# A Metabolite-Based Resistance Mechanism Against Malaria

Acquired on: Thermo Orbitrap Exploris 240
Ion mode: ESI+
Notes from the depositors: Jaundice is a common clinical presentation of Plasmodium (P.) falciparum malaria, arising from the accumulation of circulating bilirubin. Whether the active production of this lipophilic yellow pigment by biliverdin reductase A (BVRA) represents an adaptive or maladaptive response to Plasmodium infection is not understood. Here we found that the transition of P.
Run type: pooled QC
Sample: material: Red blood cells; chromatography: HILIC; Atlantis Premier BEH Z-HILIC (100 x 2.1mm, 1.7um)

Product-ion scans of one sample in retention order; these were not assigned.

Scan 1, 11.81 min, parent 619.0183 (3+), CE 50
abundant: m/z 1818.2902 / 463.6891 / 504.1272 / 1167.8217

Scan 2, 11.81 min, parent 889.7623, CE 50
abundant: m/z 110.0715 / 719.5787 / 332.3186

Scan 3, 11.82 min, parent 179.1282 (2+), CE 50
abundant: m/z 84.0807
less abundant: m/z 179.1285 / 70.0651 / 228.1705 / 152.0705 / 229.1538 / 67.0541 / 147.6123 / 92.0781 / 183.1490 / 85.0647 / 340.2230
low abundance: m/z 58.0650 / 96.0807 / 60.0807 / 124.0759 / 59.0729 / 169.0968 / 142.0862 / 141.1019 / 97.0887 / 56.0494 / 95.0490 / 254.1871 / 210.1597 / 148.1142 / 114.0548 / 59.0492 / 207.1501 / 57.0335 / 170.1236 / 85.0837 / 125.0835 / 281.1512 / 68.0494 / 230.1564

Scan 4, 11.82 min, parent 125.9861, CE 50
abundant: m/z 108.0445
less abundant: m/z 51.0156 / 84.9599

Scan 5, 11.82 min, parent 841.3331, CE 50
abundant: m/z 588.8894

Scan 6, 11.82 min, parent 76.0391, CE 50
abundant: m/z 76.0391 / 42.1357

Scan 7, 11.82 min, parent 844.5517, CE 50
abundant: m/z 317.8012 / 158.3058

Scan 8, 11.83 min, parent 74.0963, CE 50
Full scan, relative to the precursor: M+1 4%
abundant: m/z 74.0964
low abundance: m/z 46.0651

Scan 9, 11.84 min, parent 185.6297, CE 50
abundant: m/z 100.9673 / 84.0809 / 58.0650 / 70.0655

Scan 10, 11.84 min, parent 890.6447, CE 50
abundant: m/z 464.9230 / 657.5594 / 749.7571 / 543.4716 / 464.7007 / 400.1593 / 440.4569 / 685.1616 / 666.9318 / 809.9435 / 807.5847 / 852.1868 / 578.3879 / 839.4199 / 458.5989 / 495.3072 / 801.3944 / 586.6573 / 626.4385 / 707.8646

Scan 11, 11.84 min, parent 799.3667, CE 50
abundant: m/z 110.0710 / 654.7803 / 281.3989 / 229.4647 / 321.5361 / 245.2354

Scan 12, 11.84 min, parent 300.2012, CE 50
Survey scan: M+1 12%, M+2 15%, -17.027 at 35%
abundant: m/z 96.9771 / 121.6104
